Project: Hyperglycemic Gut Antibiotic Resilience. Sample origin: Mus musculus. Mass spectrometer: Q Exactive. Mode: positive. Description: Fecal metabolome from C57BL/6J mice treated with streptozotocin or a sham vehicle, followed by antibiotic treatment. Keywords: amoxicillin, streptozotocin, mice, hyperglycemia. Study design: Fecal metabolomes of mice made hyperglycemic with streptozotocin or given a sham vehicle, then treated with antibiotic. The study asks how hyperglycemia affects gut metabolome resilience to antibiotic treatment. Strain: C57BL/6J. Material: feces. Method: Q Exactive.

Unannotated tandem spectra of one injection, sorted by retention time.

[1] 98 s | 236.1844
-----
58.0654	4.11%
86.0965	100.00%
87.0998	48.63%
236.1843	28.71%
-----

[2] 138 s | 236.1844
-----
58.0653	4.80%
86.0964	100.00%
87.0997	50.98%
236.1838	30.98%
-----

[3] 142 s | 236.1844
-----
58.0654	4.10%
86.0964	100.00%
87.0997	52.64%
236.1837	35.13%
-----

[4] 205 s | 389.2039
-----
60.0447	17.42%
70.0289	13.82%
70.0652	45.97%
72.0809	16.61%
84.0445	48.78%
84.0809	54.35%
86.0965	100.00%
87.0553	13.48%
88.0396	14.14%
102.0551	87.06%
116.0707	25.15%
132.1020	19.85%
147.0766	60.25%
170.1179	14.07%
215.1396	38.45%
243.1337	25.20%
258.1087	48.29%
389.2073	51.76%
-----

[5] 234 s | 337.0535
-----
84.0808	13.99%
120.0805	2.65%
255.0804	56.54%
256.0881	2.31%
257.0960	4.60%
295.1296	2.92%
337.0525	100.00%
-----

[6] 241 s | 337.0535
-----
84.0809	14.87%
120.0807	2.70%
255.0804	57.18%
256.0876	3.16%
257.0957	4.91%
337.0525	100.00%
-----

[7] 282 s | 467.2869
-----
70.0652	5.91%
82.0651	7.40%
84.0808	100.00%
86.0965	11.30%
124.0757	10.93%
126.0547	8.36%
129.1025	11.04%
138.0552	12.87%
140.0705	5.80%
148.1123	7.86%
191.1181	5.08%
194.1177	51.46%
196.1336	12.61%
239.1397	11.13%
350.2075	21.26%
362.2072	9.58%
368.2174	5.79%
467.2914	98.24%
-----

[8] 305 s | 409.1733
-----
190.0862	26.12%
218.1175	100.00%
394.1492	41.77%
-----

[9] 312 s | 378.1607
-----
81.0700	4.91%
84.0444	4.04%
84.0809	4.15%
105.0702	6.06%
206.0634	36.01%
234.0948	100.00%
363.1368	55.27%
-----

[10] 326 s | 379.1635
-----
67.0534	17.46%
70.0642	9.49%
72.0797	49.00%
79.0531	7.94%
81.0687	10.70%
93.0683	7.93%
95.0843	10.75%
109.0992	8.00%
173.0812	22.68%
188.1039	31.35%
201.1124	25.54%
202.1197	67.48%
216.1351	100.00%
217.1413	9.81%
299.0510	12.04%
361.2787	12.48%
362.2639	10.60%
379.1615	9.97%
-----

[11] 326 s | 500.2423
-----
85.0271	7.30%
95.0114	5.16%
95.0842	5.65%
123.0788	5.14%
141.0163	9.27%
151.0732	100.00%
163.0727	6.45%
175.0729	9.32%
191.1037	24.13%
217.0824	5.28%
271.1653	6.40%
289.1753	49.12%
307.1851	15.49%
-----

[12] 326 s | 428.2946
-----
55.0537	4.07%
60.0801	17.92%
67.0533	6.49%
79.0530	5.47%
81.0687	7.62%
85.0272	100.00%
91.0530	5.95%
93.0686	7.70%
95.0842	6.49%
107.0842	5.52%
119.0841	4.41%
121.0994	10.36%
133.0994	5.44%
137.0941	4.28%
144.0995	4.95%
249.1811	7.18%
351.2108	4.51%
428.2942	91.60%
-----

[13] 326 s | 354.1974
-----
81.0689	4.58%
84.0795	100.00%
126.0892	10.16%
133.0992	14.07%
137.0940	7.45%
165.0999	13.10%
191.1403	12.47%
248.1710	5.33%
266.1821	61.72%
308.1921	44.80%
312.1863	5.35%
336.1857	5.52%
354.1996	4.09%
-----

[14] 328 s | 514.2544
-----
126.0200	8.28%
137.0938	4.60%
141.0160	5.00%
165.0886	100.00%
303.1904	8.35%
321.2012	14.33%
335.2313	5.38%
353.2428	4.54%
478.2539	13.32%
-----

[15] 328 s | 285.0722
-----
81.0688	9.53%
91.0529	7.15%
93.0684	5.38%
95.0843	5.20%
105.0683	5.95%
138.0601	3.67%
140.0534	4.17%
242.0537	8.53%
249.1804	11.20%
270.0487	12.82%
285.0718	100.00%
-----

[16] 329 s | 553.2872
-----
60.0801	10.17%
67.0533	9.23%
79.0533	11.33%
81.0688	10.88%
84.0433	9.99%
85.0272	86.13%
91.0530	20.00%
93.0683	7.90%
95.0838	5.97%
105.0681	12.37%
117.0684	8.95%
119.0844	11.79%
122.0260	6.40%
130.0481	14.54%
144.0993	5.85%
211.1373	5.83%
331.1841	6.67%
553.2859	100.00%
-----

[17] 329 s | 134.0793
-----
56.0490	15.67%
57.0330	43.95%
86.0588	19.30%
104.0691	16.59%
116.0691	27.22%
134.0793	100.00%
-----

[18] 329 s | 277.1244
-----
55.0537	7.02%
67.0532	11.41%
68.9961	7.85%
79.0531	10.54%
81.0685	6.30%
91.0530	9.55%
93.0685	16.66%
95.0840	8.52%
105.0164	10.18%
105.0686	6.15%
107.0840	6.97%
121.0997	7.42%
129.0162	14.90%
133.0474	26.66%
135.1148	8.18%
139.0002	9.86%
157.0472	100.00%
203.0886	7.61%
-----

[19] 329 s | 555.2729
-----
70.0642	26.54%
85.0272	19.38%
86.0952	8.54%
116.0689	54.54%
120.0792	91.75%
124.0735	8.76%
134.0580	16.44%
135.0534	7.79%
154.0842	61.47%
162.0526	70.21%
231.1095	100.00%
237.1556	23.65%
247.1411	11.66%
263.1355	15.05%
265.1509	40.16%
275.1347	21.34%
293.1452	53.71%
412.2190	23.94%
-----

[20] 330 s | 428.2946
-----
60.0801	17.85%
67.0533	8.68%
69.0690	6.52%
79.0531	6.82%
81.0688	8.17%
83.0844	5.41%
85.0272	100.00%
91.0532	7.01%
93.0686	9.48%
95.0842	6.22%
105.0682	4.40%
107.0840	7.42%
121.0992	11.38%
133.0994	6.32%
135.1151	5.30%
144.1003	6.23%
249.1815	8.53%
428.2943	92.58%
-----

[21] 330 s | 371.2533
-----
55.0536	8.38%
81.0687	11.51%
93.0685	10.20%
95.0843	11.38%
105.0686	10.72%
107.0839	10.46%
119.0836	7.06%
143.0833	10.54%
145.0994	11.10%
157.0988	12.78%
159.1147	9.15%
183.1144	8.61%
185.1298	7.20%
197.1295	8.03%
299.1958	7.55%
335.2352	8.18%
353.2424	65.33%
371.2521	100.00%
-----

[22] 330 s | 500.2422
-----
81.0687	5.41%
95.0115	5.81%
95.0840	4.76%
123.0785	6.90%
141.0163	13.15%
151.0732	100.00%
163.0729	4.85%
175.0730	13.45%
177.0883	5.04%
191.1036	21.91%
203.1040	4.49%
289.1757	49.61%
307.1864	15.34%
-----

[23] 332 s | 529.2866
-----
60.0801	10.61%
79.0532	12.57%
81.0688	8.01%
85.0272	90.33%
91.0529	7.30%
93.0687	12.63%
95.0480	5.84%
95.0841	8.49%
107.0839	8.29%
121.0993	5.72%
122.0252	6.26%
130.0480	7.72%
130.0848	7.46%
144.1003	8.20%
209.1305	6.29%
307.1864	7.15%
476.2355	5.27%
529.2860	100.00%
-----

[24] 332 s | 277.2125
-----
55.0537	10.38%
67.0533	12.26%
69.0689	10.39%
79.0530	24.17%
81.0688	19.80%
91.0529	16.92%
93.0686	25.68%
105.0168	9.07%
105.0683	12.55%
107.0841	14.27%
121.0994	15.80%
129.0163	9.30%
133.0478	28.96%
139.0005	7.94%
147.1141	8.63%
157.0472	100.00%
203.0879	9.37%
277.2119	43.53%
-----

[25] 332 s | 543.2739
-----
70.0642	25.29%
86.0952	27.81%
116.0690	48.97%
120.0791	100.00%
140.0686	20.35%
162.1096	12.02%
253.1512	15.56%
263.1353	20.62%
281.1457	18.59%
-----

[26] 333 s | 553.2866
-----
58.0645	3.87%
60.0801	13.40%
67.0534	6.16%
79.0530	8.74%
81.0687	4.98%
84.0795	7.77%
85.0272	95.46%
91.0529	10.26%
93.0686	6.45%
105.0685	7.12%
117.0682	6.77%
119.0839	6.26%
122.0254	7.18%
130.0845	9.80%
131.0836	6.73%
144.0998	8.84%
331.1853	6.17%
553.2858	100.00%
-----

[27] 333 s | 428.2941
-----
55.0537	6.62%
60.0801	15.10%
67.0534	12.60%
81.0688	10.44%
85.0272	91.26%
91.0530	8.40%
93.0686	7.67%
95.0844	9.70%
107.0838	8.52%
109.0993	6.92%
119.0835	5.83%
121.0996	9.62%
135.0789	5.58%
135.1148	9.34%
144.1001	6.20%
249.1815	9.77%
263.1638	5.38%
428.2948	100.00%
-----

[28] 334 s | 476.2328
-----
56.0489	8.25%
67.0531	4.48%
70.0642	44.63%
74.0590	68.46%
84.0795	5.12%
86.0953	12.17%
91.0529	10.59%
116.0689	100.00%
323.6801	4.38%
355.3316	4.32%
357.9208	4.42%
476.2297	6.04%
-----

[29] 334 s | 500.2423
-----
81.0688	7.79%
85.0270	5.87%
95.0114	4.86%
95.0840	7.31%
123.0784	7.07%
126.0204	4.98%
141.0163	13.51%
151.0733	100.00%
163.0726	5.32%
173.0940	4.43%
175.0734	7.12%
177.0886	6.90%
191.1035	24.69%
217.0835	5.24%
271.1654	11.47%
289.1753	45.19%
307.1848	19.64%
464.2648	5.15%
-----

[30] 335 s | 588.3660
-----
81.0687	6.52%
93.0686	5.34%
95.0842	6.17%
105.0683	9.27%
107.0840	7.31%
119.0839	8.94%
133.0992	7.09%
145.0990	11.27%
147.1148	5.87%
159.1146	8.04%
185.1298	5.23%
199.1454	7.10%
213.1603	9.12%
239.1753	4.86%
245.1502	5.85%
337.2474	5.33%
355.2575	100.00%
373.2678	66.85%
-----

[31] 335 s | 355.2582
-----
55.0536	8.06%
79.0530	7.92%
81.0686	12.65%
91.0529	9.67%
93.0684	9.01%
95.0842	12.72%
105.0682	13.70%
107.0841	12.22%
119.0837	15.56%
121.0993	7.48%
131.0835	7.66%
133.0992	11.02%
145.0994	14.38%
159.1148	10.29%
179.0312	15.61%
213.1601	8.98%
261.0182	7.82%
355.2573	100.00%
-----

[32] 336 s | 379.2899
-----
67.0533	36.21%
69.0690	10.43%
72.0798	43.31%
79.0532	8.40%
81.0688	26.83%
91.0525	10.53%
93.0686	12.76%
95.0844	11.11%
105.0683	12.52%
147.0779	17.10%
163.0736	10.25%
202.1202	24.32%
216.1353	12.27%
245.1871	10.28%
299.0506	26.86%
344.2547	18.01%
361.2788	100.00%
379.2889	72.46%
-----

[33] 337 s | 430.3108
-----
60.0801	12.70%
81.0688	4.37%
85.0271	100.00%
95.0842	4.07%
287.2173	7.73%
430.3095	73.63%
-----

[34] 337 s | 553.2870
-----
60.0801	16.67%
67.0534	8.28%
79.0532	10.10%
81.0687	5.82%
84.0796	9.00%
85.0272	100.00%
91.0529	11.02%
93.0684	8.76%
105.0683	5.96%
117.0683	7.07%
119.0840	5.42%
122.0252	6.47%
130.0481	4.81%
130.0844	8.79%
131.0837	8.24%
144.1003	10.39%
331.1840	5.13%
553.2864	98.19%
-----

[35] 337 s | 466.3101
-----
60.0802	14.21%
85.0272	100.00%
123.0424	59.77%
209.1244	5.46%
305.2070	9.82%
407.2361	5.09%
466.3095	78.86%
-----

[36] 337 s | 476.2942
-----
60.0801	20.89%
67.0533	8.65%
70.0641	8.80%
74.0588	19.84%
79.0531	19.56%
81.0688	13.65%
85.0272	88.18%
86.0953	6.28%
91.0531	17.74%
93.0687	13.02%
105.0684	18.31%
116.0692	33.47%
117.0683	12.04%
119.0838	12.49%
131.0839	10.42%
133.0991	6.34%
145.0990	5.52%
476.2940	100.00%
-----

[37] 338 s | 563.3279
-----
60.0801	13.42%
67.0534	11.85%
69.0690	7.30%
79.0535	8.88%
81.0688	14.73%
85.0272	81.88%
91.0530	7.92%
93.0687	7.10%
95.0841	9.29%
108.0103	6.57%
116.0692	10.97%
119.0839	7.53%
121.0997	11.42%
126.0202	37.62%
135.1152	12.26%
144.1006	8.50%
438.3143	15.76%
563.3281	100.00%
-----

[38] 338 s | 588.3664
-----
81.0688	7.04%
85.0272	5.47%
95.0842	6.99%
105.0685	8.39%
107.0842	6.92%
119.0840	9.73%
145.0991	10.34%
147.1144	6.22%
157.0990	5.64%
159.1145	10.50%
199.1453	5.87%
213.1607	5.97%
239.1754	5.14%
245.1498	8.23%
337.2503	4.95%
355.2577	100.00%
373.2679	71.00%
391.2765	5.75%
-----

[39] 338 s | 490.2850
-----
69.0690	5.88%
70.0641	7.23%
86.0952	100.00%
116.0690	22.25%
229.1508	7.43%
234.1452	15.98%
262.1394	15.94%
-----

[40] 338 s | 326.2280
-----
67.0535	6.56%
69.0689	10.30%
79.0531	12.37%
81.0687	8.25%
83.0480	6.33%
86.0952	100.00%
91.0530	7.15%
93.0686	14.89%
105.0685	7.21%
107.0839	7.22%
132.1000	47.88%
133.0993	14.50%
135.1151	9.78%
149.1306	8.22%
177.1249	9.67%
262.2130	8.36%
308.2181	11.13%
326.2278	23.50%
-----

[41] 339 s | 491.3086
-----
69.0690	15.22%
70.0641	9.76%
82.0640	18.66%
84.0796	96.53%
86.0952	100.00%
87.0987	10.17%
109.0635	7.58%
116.0690	23.74%
121.0631	8.15%
128.0687	12.83%
128.1051	15.94%
130.0845	19.08%
183.1829	12.12%
234.1450	11.33%
255.1672	10.27%
262.1403	13.90%
473.2938	87.79%
491.3051	26.68%
-----

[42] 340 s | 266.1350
-----
136.0373	7.70%
138.0898	4.57%
150.0532	45.41%
151.0606	22.33%
179.0916	100.00%
220.1305	9.82%
266.1347	23.94%
-----

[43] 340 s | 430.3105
-----
60.0802	12.81%
81.0687	4.09%
85.0273	100.00%
95.0842	4.39%
287.2171	9.11%
430.3101	79.69%
-----

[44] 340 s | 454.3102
-----
60.0803	16.60%
67.0534	12.19%
79.0533	7.56%
81.0687	14.99%
84.0799	4.43%
85.0273	93.02%
91.0529	8.76%
93.0685	8.55%
95.0842	7.59%
105.0686	8.28%
107.0839	9.63%
117.0681	4.35%
121.0996	7.04%
131.0842	6.96%
133.0995	5.59%
147.1144	4.19%
275.1979	4.51%
454.3098	100.00%
-----

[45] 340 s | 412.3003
-----
81.0687	15.08%
86.0952	13.78%
93.0686	13.43%
95.0841	10.87%
107.0843	15.45%
119.0842	9.48%
130.0482	8.78%
133.0998	10.64%
145.0993	11.01%
159.1143	9.77%
161.1310	8.89%
171.1144	11.95%
173.1303	9.50%
185.1299	10.53%
213.1606	10.83%
323.2336	10.53%
341.2423	100.00%
359.2522	37.55%
-----

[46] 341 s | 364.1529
-----
57.0693	16.27%
74.0049	7.39%
81.0686	4.86%
84.0432	17.37%
88.0382	7.60%
116.0149	15.52%
120.0095	5.26%
120.9938	9.23%
130.0481	25.12%
162.0197	100.00%
175.0551	8.79%
177.0342	29.88%
201.1244	16.91%
203.0498	23.36%
218.0728	12.81%
233.0964	54.30%
259.1111	6.62%
308.0909	8.10%
-----

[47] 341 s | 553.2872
-----
60.0803	14.03%
67.0533	8.75%
79.0530	9.32%
81.0689	4.98%
84.0795	7.51%
85.0272	100.00%
91.0529	11.93%
93.0684	8.65%
95.0842	5.93%
105.0683	7.05%
117.0680	6.46%
122.0251	6.12%
130.0844	9.22%
131.0838	6.30%
144.0997	8.93%
145.0989	5.22%
331.1851	8.30%
553.2859	91.46%
-----

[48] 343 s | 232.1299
-----
161.0806	5.57%
175.0964	5.83%
176.1046	8.34%
189.0758	19.03%
204.0990	100.00%
204.1364	6.48%
232.1297	88.28%
-----

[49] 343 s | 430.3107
-----
60.0801	10.33%
81.0687	4.17%
85.0272	100.00%
95.0841	5.63%
121.0997	4.20%
135.1147	4.13%
287.2172	6.97%
430.3104	68.41%
-----

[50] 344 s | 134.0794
-----
56.0490	19.82%
57.0329	30.66%
86.0587	24.16%
104.0690	23.67%
116.0689	37.55%
134.0793	100.00%
-----

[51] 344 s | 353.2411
-----
84.0796	100.00%
126.0897	15.87%
182.1517	20.36%
265.2237	10.15%
307.2332	18.21%
335.2270	6.25%
353.2399	21.56%
-----

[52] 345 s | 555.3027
-----
60.0801	14.55%
67.0533	5.78%
79.0531	6.96%
81.0688	5.17%
84.0796	8.39%
85.0272	99.12%
91.0529	10.28%
93.0686	5.62%
105.0684	9.05%
119.0838	7.73%
122.0253	5.81%
130.0845	9.72%
133.0990	5.11%
144.1000	9.23%
333.2000	6.94%
555.3016	100.00%
-----

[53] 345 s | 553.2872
-----
60.0801	10.85%
67.0533	8.84%
79.0531	11.34%
81.0688	7.59%
84.0796	11.78%
85.0272	98.97%
91.0529	10.31%
93.0687	10.94%
105.0685	10.41%
117.0681	5.89%
119.0839	7.59%
130.0844	10.91%
131.0839	5.33%
144.0997	9.92%
316.1120	4.14%
420.0300	4.71%
553.2867	100.00%
-----

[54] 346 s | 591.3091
-----
97.8628	6.49%
122.0585	9.05%
136.0738	15.30%
138.0896	10.49%
154.1562	6.60%
156.1156	5.98%
164.0682	13.09%
180.0993	100.00%
191.0996	8.59%
211.8104	6.62%
225.1362	6.78%
299.1353	21.34%
301.1502	31.10%
317.2623	8.18%
343.1602	83.40%
345.1731	10.83%
466.2291	13.88%
591.3127	59.57%
-----

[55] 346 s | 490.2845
-----
69.0689	6.68%
70.0641	10.52%
86.0952	100.00%
116.0689	27.22%
229.1510	7.44%
234.1457	21.26%
262.1404	14.21%
375.2238	4.97%
-----

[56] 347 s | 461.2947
-----
67.0536	5.56%
69.0690	13.09%
70.0642	27.51%
84.0795	62.06%
86.0949	8.09%
95.0839	5.95%
116.0690	69.87%
117.0721	9.97%
120.0791	100.00%
121.0824	18.79%
130.0845	8.53%
230.1562	5.57%
274.1402	22.07%
337.1715	17.13%
393.2329	15.39%
405.2315	6.85%
443.2344	10.25%
461.2935	13.64%
-----

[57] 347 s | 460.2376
-----
70.0642	26.39%
86.0953	6.70%
116.0690	63.82%
120.0791	100.00%
-----

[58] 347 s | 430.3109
-----
55.0536	5.51%
57.0329	6.45%
60.0801	12.72%
69.0688	4.76%
81.0687	7.02%
83.0842	6.80%
85.0272	100.00%
95.0842	6.89%
109.0995	4.28%
144.1001	4.86%
287.2182	8.06%
430.3104	66.16%
-----

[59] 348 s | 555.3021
-----
60.0800	14.84%
67.0534	7.31%
79.0531	6.16%
81.0687	6.73%
84.0795	7.58%
85.0272	100.00%
91.0530	10.81%
93.0686	7.24%
95.0841	5.18%
105.0684	5.57%
116.0692	6.99%
119.0837	8.76%
130.0848	5.17%
144.1000	6.98%
220.1413	6.34%
263.1355	5.35%
333.2007	6.22%
555.3019	93.70%
-----

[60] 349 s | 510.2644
-----
67.0533	5.77%
69.0689	18.68%
70.0642	27.81%
107.0589	21.83%
116.0690	77.93%
120.0791	66.60%
125.0693	14.98%
135.0533	4.47%
141.0673	4.10%
152.0797	59.57%
153.0639	41.19%
220.1413	100.00%
248.1358	68.12%
263.1352	42.33%
395.2014	6.76%
-----

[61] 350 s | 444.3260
-----
55.0538	4.36%
57.0330	4.83%
60.0801	14.31%
67.0534	5.71%
81.0688	7.81%
85.0272	100.00%
93.0687	5.55%
95.0842	4.80%
123.1152	4.54%
266.8457	4.39%
301.2330	7.36%
444.3252	67.72%
-----

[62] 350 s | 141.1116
-----
58.0645	8.53%
71.0594	11.33%
73.0383	5.76%
85.0748	38.53%
95.0845	4.28%
97.0634	7.65%
98.0699	19.78%
112.0853	81.93%
116.9702	20.80%
118.9656	11.26%
141.1114	100.00%
-----

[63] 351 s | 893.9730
-----
56.0490	29.05%
60.0438	8.37%
61.0100	8.59%
70.0278	8.77%
70.0642	51.12%
72.0798	17.41%
74.0590	17.93%
84.0432	50.63%
84.0796	100.00%
86.0952	93.26%
87.0543	17.20%
91.0531	7.14%
101.0695	9.67%
102.0535	16.19%
104.0514	17.05%
110.0699	9.30%
120.0792	31.96%
129.1004	67.09%
-----

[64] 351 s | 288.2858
-----
57.0693	22.05%
70.0642	11.94%
71.0845	12.62%
85.1000	7.43%
88.0744	18.42%
106.0848	24.87%
288.2854	100.00%
-----

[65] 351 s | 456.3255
-----
60.0801	19.25%
67.0533	7.87%
69.0690	5.88%
79.0530	4.55%
81.0687	9.80%
83.0843	4.62%
85.0272	100.00%
93.0686	7.04%
95.0841	6.87%
107.0840	4.69%
121.0995	9.90%
135.1149	6.71%
144.0999	5.04%
277.2117	5.62%
379.2416	4.08%
456.3250	93.12%
-----

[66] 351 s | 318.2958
-----
52.9257	2.17%
56.0381	2.04%
57.0692	7.39%
58.0334	2.08%
70.0641	12.21%
88.0745	21.26%
102.0900	12.18%
151.1096	10.36%
237.8306	2.65%
256.2599	38.57%
318.2956	100.00%
-----

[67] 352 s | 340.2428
-----
67.0534	5.58%
69.0690	10.72%
72.9803	4.17%
81.0688	10.05%
93.0687	5.04%
110.0949	8.92%
138.0899	7.22%
185.0873	4.81%
185.1043	4.53%
253.2806	4.73%
276.2269	8.60%
322.2329	100.00%
340.2434	37.57%
-----

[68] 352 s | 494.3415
-----
60.0802	18.09%
81.0685	5.08%
85.0271	100.00%
95.0841	5.01%
123.0424	53.42%
142.9558	4.20%
144.0999	6.43%
333.2373	14.87%
435.2658	5.01%
494.3397	99.32%
-----

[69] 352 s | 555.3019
-----
60.0801	12.79%
69.0690	6.47%
79.0531	6.45%
81.0687	13.17%
84.0796	9.92%
85.0272	100.00%
91.0529	14.60%
95.0840	7.12%
105.0682	10.94%
116.0688	8.39%
119.0838	8.09%
130.0843	11.55%
168.0772	6.04%
196.0728	6.32%
333.2032	5.77%
487.1698	7.14%
516.2100	6.54%
555.3022	91.94%
-----

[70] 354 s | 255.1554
-----
57.0693	24.07%
95.0842	10.02%
105.0320	18.38%
107.0840	8.33%
109.0996	31.49%
111.0788	8.17%
123.1148	5.41%
125.0945	7.06%
135.0786	7.47%
137.0942	8.18%
139.0732	14.17%
149.1303	15.64%
151.1461	11.30%
167.1403	10.52%
195.1352	100.00%
209.0929	13.15%
237.1449	8.89%
255.1552	14.48%
-----

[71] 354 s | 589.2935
-----
91.0531	4.73%
94.0639	4.76%
120.0790	7.94%
122.0584	23.94%
136.0737	8.40%
138.0893	8.56%
164.0681	9.61%
180.0993	100.00%
220.0936	9.81%
301.1503	68.02%
343.1604	17.40%
344.1675	6.70%
373.2677	5.33%
466.2280	15.58%
589.2906	9.35%
-----

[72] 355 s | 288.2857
-----
57.0693	23.10%
70.0641	13.60%
71.0845	11.82%
85.1001	5.28%
88.0744	23.18%
106.0848	31.96%
288.2852	100.00%
-----

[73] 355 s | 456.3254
-----
55.0537	4.82%
57.0328	5.75%
60.0801	19.85%
67.0533	8.37%
69.0688	4.67%
81.0688	9.46%
85.0272	100.00%
93.0685	8.39%
95.0841	7.60%
121.0993	10.07%
135.1148	5.96%
277.2111	8.38%
456.3251	90.72%
-----

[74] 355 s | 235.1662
-----
58.0645	4.02%
86.0951	100.00%
217.1554	29.49%
-----
